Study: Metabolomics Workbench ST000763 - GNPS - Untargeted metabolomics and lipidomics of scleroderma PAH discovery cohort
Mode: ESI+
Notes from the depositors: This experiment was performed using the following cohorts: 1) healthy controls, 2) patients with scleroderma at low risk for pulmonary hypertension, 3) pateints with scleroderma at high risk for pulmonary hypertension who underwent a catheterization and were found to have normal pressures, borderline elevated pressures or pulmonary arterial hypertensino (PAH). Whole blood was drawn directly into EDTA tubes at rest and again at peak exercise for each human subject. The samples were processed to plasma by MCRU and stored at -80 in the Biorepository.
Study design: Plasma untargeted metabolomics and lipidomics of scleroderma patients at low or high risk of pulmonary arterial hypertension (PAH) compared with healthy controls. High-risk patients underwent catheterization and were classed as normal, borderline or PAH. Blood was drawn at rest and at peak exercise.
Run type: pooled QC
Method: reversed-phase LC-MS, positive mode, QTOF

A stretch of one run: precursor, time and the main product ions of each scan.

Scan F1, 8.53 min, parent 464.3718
strong (>30%): 74.097 447.117 464.378
medium (5-30%): 148.070 341.020 343.019 431.100 434.313 434.329
weak (<5%): 73.047 84.081 177.075 365.222

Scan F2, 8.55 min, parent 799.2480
strong (>30%): 799.246
medium (5-30%): 59.064 184.077 670.609 782.552
weak (<5%): 359.226 462.381 768.137 781.660

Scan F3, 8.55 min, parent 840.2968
strong (>30%): 840.287
medium (5-30%): 100.114 184.071 656.625 781.634 782.574 835.676
weak (<5%): 657.626 670.617

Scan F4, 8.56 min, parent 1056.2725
strong (>30%): 1056.272
medium (5-30%): 355.069 371.101 429.089 445.118
weak (<5%): 223.064 267.000 281.051 297.083 341.018 503.106 519.141

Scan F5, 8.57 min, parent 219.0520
strong (>30%): 98.976 159.031
medium (5-30%): 54.990 158.994
weak (<5%): 55.959 200.917 200.930

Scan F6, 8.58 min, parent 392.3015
strong (>30%): 149.023 150.026
medium (5-30%): 167.033 168.036 280.162
weak (<5%): 57.073 71.087 113.131 121.030 261.151 262.153 271.937 279.159 296.916

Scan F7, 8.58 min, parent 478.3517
strong (>30%): 88.114
medium (5-30%): 88.077 427.825
weak (<5%): 100.114 149.020 266.998 371.097

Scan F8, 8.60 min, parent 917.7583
strong (>30%): 917.745
medium (5-30%): 822.471 852.526
weak (<5%): 59.062 658.618 734.607 750.443 808.458 830.703 835.662 858.589 864.698 882.608 882.745

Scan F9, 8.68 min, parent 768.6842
strong (>30%): 768.675
medium (5-30%): 88.114
weak (<5%): 88.077 89.117 184.074 310.312 467.375 495.405 627.534 669.651 706.614 709.515

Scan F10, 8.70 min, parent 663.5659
strong (>30%): 645.636 663.566
medium (5-30%): 262.253 263.254 265.274 369.353 429.375 445.366 495.267 551.324 607.387 627.621 645.554
weak (<5%): 277.215

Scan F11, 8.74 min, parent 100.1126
strong (>30%): 55.058 83.088 100.114
weak (<5%): 53.042 58.069

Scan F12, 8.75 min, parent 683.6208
strong (>30%): 383.316 384.318 409.331 410.333 412.353 438.367 465.391 466.398 522.461 550.489 578.524
medium (5-30%): 437.357 496.442 665.662

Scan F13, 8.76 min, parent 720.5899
strong (>30%): 369.351 579.532 621.636 720.584
medium (5-30%): 335.221 603.623 703.565
weak (<5%): 59.063 184.073 243.212 317.213 605.549 620.623 685.574

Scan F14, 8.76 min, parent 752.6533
strong (>30%): 752.658
medium (5-30%): 88.113 549.489 635.650 653.658
weak (<5%): 74.098 88.078 100.114 361.276 392.290 493.418 521.457 611.533 735.536

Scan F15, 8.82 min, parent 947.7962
strong (>30%): 947.793
medium (5-30%): 503.369
weak (<5%): 59.063 469.365 485.354 501.355 519.364 865.715

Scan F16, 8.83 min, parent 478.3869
strong (>30%): 88.113 478.385
medium (5-30%): 88.077
weak (<5%): 88.091 371.099

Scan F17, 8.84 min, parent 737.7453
strong (>30%): 88.114 632.632 650.643 737.745
medium (5-30%): 264.268 614.622
weak (<5%): 252.268 282.279 579.534 602.629 638.647 702.575

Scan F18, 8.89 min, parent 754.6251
strong (>30%): 672.625
medium (5-30%): 713.381
weak (<5%): 100.121 184.079 369.334 613.535 613.564 634.634 637.632 651.643 694.331 712.385 713.425 713.569

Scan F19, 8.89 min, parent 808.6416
strong (>30%): 748.607
medium (5-30%): 184.072 432.349 625.514 709.372 749.507
weak (<5%): 509.414 523.461 535.434 551.498 563.472 591.500 603.536 749.612

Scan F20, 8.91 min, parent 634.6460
strong (>30%): 634.645
medium (5-30%): 266.284 616.634
weak (<5%): 264.267 265.270 268.301 280.298 283.285 284.294 286.311 294.315 368.387

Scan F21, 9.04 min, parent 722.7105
strong (>30%): 722.713
medium (5-30%): 59.064 425.363 449.364 623.654
weak (<5%): 423.352 463.385 561.493 575.504 604.640 605.636 607.566 622.644 646.648

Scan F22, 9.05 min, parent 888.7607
strong (>30%): 853.726 888.753
medium (5-30%): 575.500 591.490 597.485 871.729
weak (<5%): 571.467 577.510 587.466 588.467 589.470 590.486 601.510 615.493

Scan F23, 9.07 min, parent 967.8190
strong (>30%): 967.816
medium (5-30%): 184.073
weak (<5%): 685.562 711.575 880.688 907.592 964.738

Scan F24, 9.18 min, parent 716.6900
strong (>30%): 716.690
medium (5-30%): 59.063
weak (<5%): 575.505 714.392

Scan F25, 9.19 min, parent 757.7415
strong (>30%): 100.113 757.742
medium (5-30%): 83.087 697.586
weak (<5%): 55.057 337.242 338.242 755.323

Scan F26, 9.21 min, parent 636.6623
strong (>30%): 618.650 636.663
medium (5-30%): 268.298 368.387
weak (<5%): 264.268 282.316 286.309 296.332 340.355 354.375 537.541 601.494 619.631

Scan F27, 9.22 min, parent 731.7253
strong (>30%): 731.723
medium (5-30%): 74.098 184.073
weak (<5%): 185.080 339.299 351.313 371.361 446.357 475.471 699.655 713.572 714.606

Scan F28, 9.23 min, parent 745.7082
strong (>30%): 745.708
medium (5-30%): 88.077 88.114
weak (<5%): 184.074 310.320 369.362 464.396 604.520 604.538 679.605 687.556 743.349

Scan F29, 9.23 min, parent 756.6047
strong (>30%): 696.583 756.603
medium (5-30%): 337.240
weak (<5%): 100.114 184.073 360.351 397.297 416.313 636.526

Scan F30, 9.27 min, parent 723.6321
strong (>30%): 636.659 723.635
medium (5-30%): 59.063 88.114 608.570 618.645 688.626
weak (<5%): 264.271 268.299 339.290 369.339 660.669 663.452 663.476
